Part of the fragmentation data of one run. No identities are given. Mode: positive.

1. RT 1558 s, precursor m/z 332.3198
ions <- data.frame(productMz = c(284.294, 285.296, 332.317, 118.086, 314.304, 252.270),
  h = c(999, 172, 169, 157, 100, 51))

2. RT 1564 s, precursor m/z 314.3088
ions <- data.frame(productMz = c(296.295, 100.074, 297.296, 118.084, 107.085, 242.135, 145.105, 104.067, 133.100, 169.172),
  h = c(999, 469, 320, 110, 87, 84, 81, 78, 74, 74))

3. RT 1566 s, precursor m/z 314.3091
ions <- data.frame(productMz = c(296.294, 100.076, 297.297, 118.086, 314.305, 104.070, 101.063, 266.282, 298.304, 225.040),
  h = c(999, 355, 251, 176, 170, 143, 66, 66, 64, 53))

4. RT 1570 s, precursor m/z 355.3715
ions <- data.frame(productMz = c(296.295, 297.297, 239.246, 111.082, 123.111, 187.001, 121.105, 137.137, 256.114, 151.086),
  h = c(999, 312, 107, 67, 61, 61, 56, 56, 56, 53))

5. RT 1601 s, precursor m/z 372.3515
ions <- data.frame(productMz = c(129.090, 270.278, 372.349, 271.277, 283.279, 48.956, 120.082, 226.255, 256.009, 71.882),
  h = c(999, 588, 134, 127, 95, 85, 82, 72, 72, 69))

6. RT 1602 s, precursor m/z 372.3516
ions <- data.frame(productMz = c(129.091, 270.280, 271.284, 130.096, 197.082, 118.091, 120.059, 123.115, 268.276, 282.281),
  h = c(999, 867, 324, 145, 91, 84, 81, 74, 71, 71))

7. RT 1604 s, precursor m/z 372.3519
ions <- data.frame(productMz = c(129.091, 270.278, 271.282, 130.093, 102.091, 289.289, 148.116, 269.338, 195.044),
  h = c(999, 973, 211, 113, 47, 47, 43, 43, 42))

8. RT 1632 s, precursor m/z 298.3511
ions <- data.frame(productMz = c(158.191, 186.221, 159.193, 187.226, 156.174, 158.123, 213.852, 241.242, 171.016, 134.987),
  h = c(999, 960, 318, 245, 171, 132, 132, 122, 103, 98))

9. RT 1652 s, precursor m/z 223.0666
ions <- data.frame(productMz = c(209.012, 191.001, 207.034, 208.028, 192.002, 210.012, 180.985, 193.019, 211.012, 149.023),
  h = c(999, 549, 279, 275, 187, 171, 135, 135, 131, 111))

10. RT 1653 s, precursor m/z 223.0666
ions <- data.frame(productMz = c(209.012, 191.000, 207.033, 191.998, 133.013, 151.021, 169.037, 212.966, 192.988, 96.938),
  h = c(999, 688, 257, 228, 212, 146, 127, 114, 108, 105))

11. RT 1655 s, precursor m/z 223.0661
ions <- data.frame(productMz = c(191.001, 209.012, 207.032, 210.011, 192.002, 196.977, 208.035, 137.014, 170.032, 189.023),
  h = c(999, 882, 559, 527, 446, 199, 150, 143, 130, 130))

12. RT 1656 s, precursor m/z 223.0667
ions <- data.frame(productMz = c(209.012, 191.000, 207.032, 169.037, 192.001, 162.969, 133.015, 194.997, 164.989, 210.013),
  h = c(999, 610, 270, 196, 190, 172, 166, 152, 149, 134))

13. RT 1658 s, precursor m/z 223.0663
ions <- data.frame(productMz = c(209.011, 191.002, 151.024, 191.998, 211.003, 207.031, 210.009, 192.998, 196.977, 116.996),
  h = c(999, 810, 293, 224, 202, 198, 146, 121, 112, 108))

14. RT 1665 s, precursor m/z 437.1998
ions <- data.frame(productMz = c(437.194, 169.045, 222.829, 292.193, 278.147, 287.862, 303.124, 125.057, 120.009, 304.120),
  h = c(999, 87, 78, 75, 72, 69, 69, 66, 63, 63))

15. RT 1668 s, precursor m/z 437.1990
ions <- data.frame(productMz = c(437.193, 303.121, 304.126, 259.093, 180.106, 407.183, 240.153, 125.088, 265.236, 320.120),
  h = c(999, 203, 107, 57, 55, 52, 50, 48, 48, 46))

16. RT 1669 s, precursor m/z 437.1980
ions <- data.frame(productMz = c(437.194, 199.019, 303.120, 177.094, 304.112, 197.045, 260.103, 298.250, 109.098, 149.057),
  h = c(999, 104, 84, 68, 57, 52, 52, 52, 48, 45))

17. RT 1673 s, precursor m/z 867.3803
ions <- data.frame(productMz = c(453.165, 455.170, 454.167, 456.163, 129.102, 517.284, 640.847, 439.197, 770.507),
  h = c(999, 161, 149, 103, 54, 47, 47, 42, 42))

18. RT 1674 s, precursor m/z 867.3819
ions <- data.frame(productMz = c(453.167, 454.172, 455.171, 437.198, 186.162, 456.169, 120.081, 158.959, 226.953, 419.271),
  h = c(999, 362, 162, 124, 57, 50, 48, 48, 48, 48))

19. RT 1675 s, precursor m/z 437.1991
ions <- data.frame(productMz = c(437.196, 119.083, 227.040, 220.925, 303.113, 399.091, 304.164, 177.097, 179.112),
  h = c(999, 56, 56, 51, 51, 51, 49, 46, 46))

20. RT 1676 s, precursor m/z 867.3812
ions <- data.frame(productMz = c(453.167, 454.166, 455.166, 437.190, 184.071, 454.092, 134.853, 243.133, 215.130),
  h = c(999, 280, 166, 72, 53, 53, 47, 46, 44))

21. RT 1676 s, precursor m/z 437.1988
ions <- data.frame(productMz = c(437.193, 303.117, 303.031, 176.987, 259.091, 105.070, 158.997, 177.087, 187.143, 281.186),
  h = c(999, 201, 70, 59, 51, 46, 46, 46, 46, 46))

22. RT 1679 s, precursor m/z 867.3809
ions <- data.frame(productMz = c(453.167, 454.166, 455.166, 437.187, 456.169, 226.957),
  h = c(999, 245, 169, 67, 62, 45))

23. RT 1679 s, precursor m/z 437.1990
ions <- data.frame(productMz = c(437.193, 303.117, 255.116, 259.098, 174.925, 243.102, 298.312, 435.267),
  h = c(999, 187, 52, 50, 47, 45, 45, 40))

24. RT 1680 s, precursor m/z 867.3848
ions <- data.frame(productMz = c(453.169, 454.168, 437.190, 455.172, 158.963, 456.169, 594.546, 229.163, 454.102, 377.233),
  h = c(999, 289, 118, 116, 55, 45, 45, 43, 43, 41))

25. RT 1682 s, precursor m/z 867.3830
ions <- data.frame(productMz = c(453.167, 454.167, 455.169, 437.185, 177.093, 355.289, 456.185, 157.137, 428.666, 454.355),
  h = c(999, 384, 145, 54, 52, 44, 44, 40, 40, 40))

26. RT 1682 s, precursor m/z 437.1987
ions <- data.frame(productMz = c(437.193, 303.120, 304.124, 99.063, 187.061, 177.090, 228.104, 288.285, 133.086, 435.277),
  h = c(999, 159, 66, 54, 51, 47, 47, 47, 45, 45))

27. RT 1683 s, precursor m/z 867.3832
ions <- data.frame(productMz = c(453.169, 454.169, 455.173, 456.184, 151.147, 116.069, 366.156, 463.062),
  h = c(999, 370, 221, 51, 44, 43, 41, 41))

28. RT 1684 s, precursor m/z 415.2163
ions <- data.frame(productMz = c(119.086, 107.086, 135.081, 120.088, 133.065, 104.061, 267.123, 315.114, 117.071, 145.101),
  h = c(999, 146, 121, 114, 73, 68, 66, 62, 59, 57))

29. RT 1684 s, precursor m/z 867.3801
ions <- data.frame(productMz = c(453.168, 454.168, 455.172),
  h = c(999, 307, 133))

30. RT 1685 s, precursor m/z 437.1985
ions <- data.frame(productMz = c(437.193, 303.116, 158.967, 304.129, 349.166, 243.095, 295.158, 123.122, 159.080, 184.072),
  h = c(999, 114, 54, 54, 54, 49, 49, 47, 47, 47))

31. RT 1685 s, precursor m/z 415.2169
ions <- data.frame(productMz = c(119.085, 107.084, 135.081, 149.059, 267.111, 220.175, 150.993, 120.088, 208.094, 107.051),
  h = c(999, 111, 101, 99, 73, 65, 52, 50, 50, 48))

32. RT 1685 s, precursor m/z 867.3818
ions <- data.frame(productMz = c(453.168, 454.171, 455.170, 456.161),
  h = c(999, 350, 104, 92))

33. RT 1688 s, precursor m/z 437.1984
ions <- data.frame(productMz = c(437.194, 303.114, 260.135, 128.043, 189.005, 151.971, 314.116, 146.984, 337.142),
  h = c(999, 162, 53, 46, 46, 42, 40, 36, 34))

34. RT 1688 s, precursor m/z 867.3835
ions <- data.frame(productMz = c(453.168, 454.174, 455.168, 158.969, 437.198, 438.190),
  h = c(999, 269, 194, 60, 50, 45))

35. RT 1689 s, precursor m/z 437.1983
ions <- data.frame(productMz = c(437.195, 303.122, 177.089, 283.354, 186.985, 157.060, 169.046, 373.846, 205.190, 231.061),
  h = c(999, 192, 45, 43, 41, 39, 39, 39, 38, 38))

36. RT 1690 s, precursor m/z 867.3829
ions <- data.frame(productMz = c(453.166, 454.170, 455.171, 437.194),
  h = c(999, 299, 240, 45))

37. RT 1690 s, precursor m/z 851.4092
ions <- data.frame(productMz = c(437.193, 438.197, 226.948, 184.073, 439.184, 644.254, 358.940, 435.227, 200.178, 358.195),
  h = c(999, 421, 101, 66, 61, 50, 48, 48, 46, 46))

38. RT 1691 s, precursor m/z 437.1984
ions <- data.frame(productMz = c(437.193, 303.120, 140.965, 184.071, 122.036, 221.082, 173.005, 177.085, 167.040, 169.044),
  h = c(999, 102, 49, 42, 38, 38, 36, 36, 35, 35))

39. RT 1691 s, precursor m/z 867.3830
ions <- data.frame(productMz = c(453.168, 454.172, 455.167),
  h = c(999, 367, 109))

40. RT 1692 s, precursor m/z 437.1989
ions <- data.frame(productMz = c(437.193, 135.098, 235.121, 95.085, 104.112, 268.285, 304.128, 157.079, 234.067, 220.943),
  h = c(999, 41, 41, 39, 39, 39, 39, 38, 38, 36))

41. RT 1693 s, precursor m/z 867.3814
ions <- data.frame(productMz = c(453.167, 454.170, 455.171, 226.954),
  h = c(999, 214, 138, 55))

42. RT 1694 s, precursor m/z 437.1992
ions <- data.frame(productMz = c(437.193, 229.088, 259.098, 195.127, 303.123, 199.023, 208.131, 212.045, 236.969, 400.841),
  h = c(999, 67, 63, 54, 47, 43, 43, 43, 43, 43))

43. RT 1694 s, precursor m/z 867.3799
ions <- data.frame(productMz = c(453.167, 454.169, 455.169, 437.194, 456.170),
  h = c(999, 310, 145, 71, 54))

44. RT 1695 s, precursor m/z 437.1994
ions <- data.frame(productMz = c(437.195, 303.124, 306.109, 347.122, 278.098, 119.084, 184.071, 361.144, 124.999, 203.001),
  h = c(999, 105, 58, 58, 56, 54, 52, 50, 48, 46))

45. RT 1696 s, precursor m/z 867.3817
ions <- data.frame(productMz = c(453.167, 454.168, 455.172, 456.172, 437.185),
  h = c(999, 258, 134, 65, 58))

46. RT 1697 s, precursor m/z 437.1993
ions <- data.frame(productMz = c(437.193, 303.117, 157.080, 209.082, 304.124, 337.134, 435.227, 185.888, 229.081, 309.317),
  h = c(999, 107, 40, 39, 39, 37, 37, 33, 33, 33))

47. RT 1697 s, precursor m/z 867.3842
ions <- data.frame(productMz = c(453.167, 454.171, 455.171, 437.195, 456.173),
  h = c(999, 386, 161, 52, 52))

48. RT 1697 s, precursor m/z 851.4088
ions <- data.frame(productMz = c(437.194, 438.197, 184.074, 226.955, 439.195, 204.078, 439.293, 440.194),
  h = c(999, 335, 102, 82, 53, 42, 42, 42))

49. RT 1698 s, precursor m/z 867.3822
ions <- data.frame(productMz = c(453.168, 454.168, 455.168),
  h = c(999, 325, 101))

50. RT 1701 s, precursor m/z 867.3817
ions <- data.frame(productMz = c(453.167, 454.171, 455.165),
  h = c(999, 298, 181))

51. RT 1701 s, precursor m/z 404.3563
ions <- data.frame(productMz = c(270.278, 271.282, 184.069, 402.389, 119.083, 94.883, 115.949, 340.362, 225.989, 115.073),
  h = c(999, 379, 125, 122, 104, 86, 82, 79, 70, 67))

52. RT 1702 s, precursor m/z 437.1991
ions <- data.frame(productMz = c(437.194, 303.119, 118.042, 184.073, 393.255, 123.117, 220.102, 156.085, 204.044, 220.937),
  h = c(999, 138, 36, 35, 35, 34, 29, 27, 27, 27))

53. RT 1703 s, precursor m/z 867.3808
ions <- data.frame(productMz = c(453.168, 454.171, 455.167),
  h = c(999, 356, 142))

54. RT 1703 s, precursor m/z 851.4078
ions <- data.frame(productMz = c(437.193, 438.197, 439.196, 453.170),
  h = c(999, 434, 142, 65))

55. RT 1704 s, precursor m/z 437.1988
ions <- data.frame(productMz = c(437.194, 303.123, 105.031, 220.943, 109.104, 412.193, 341.283, 410.374, 108.087, 164.014),
  h = c(999, 90, 44, 38, 37, 36, 34, 34, 33, 33))

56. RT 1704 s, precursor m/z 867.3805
ions <- data.frame(productMz = c(453.167, 454.172, 455.169, 456.167),
  h = c(999, 280, 125, 42))

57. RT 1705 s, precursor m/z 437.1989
ions <- data.frame(productMz = c(437.193, 303.122, 304.128, 136.080, 266.286, 119.087, 315.258, 184.063, 251.093, 117.069),
  h = c(999, 67, 46, 39, 31, 30, 30, 29, 29, 27))

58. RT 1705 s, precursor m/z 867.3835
ions <- data.frame(productMz = c(453.167, 454.170, 455.167, 452.162),
  h = c(999, 314, 203, 45))

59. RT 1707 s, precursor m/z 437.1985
ions <- data.frame(productMz = c(437.193, 303.121, 260.116, 423.192, 235.164, 419.242, 108.089, 237.165, 293.152, 380.193),
  h = c(999, 203, 33, 29, 27, 27, 26, 26, 26, 26))

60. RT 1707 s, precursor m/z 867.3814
ions <- data.frame(productMz = c(453.168, 454.169, 455.166, 437.193),
  h = c(999, 450, 155, 56))

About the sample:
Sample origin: Homo sapiens
MS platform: maXis
Study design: Sputum samples from people with cystic fibrosis are compared with samples from non-CF (healthy) individuals by LC-MS/MS on a maXis instrument. The design supports a comparison of disease groups.
Sample: material: sputum; method: maXis instrument, HPLC; clinical group: cystic fibrosis
Project: CF sputum HPLC CF v non-CF maxis
Accession: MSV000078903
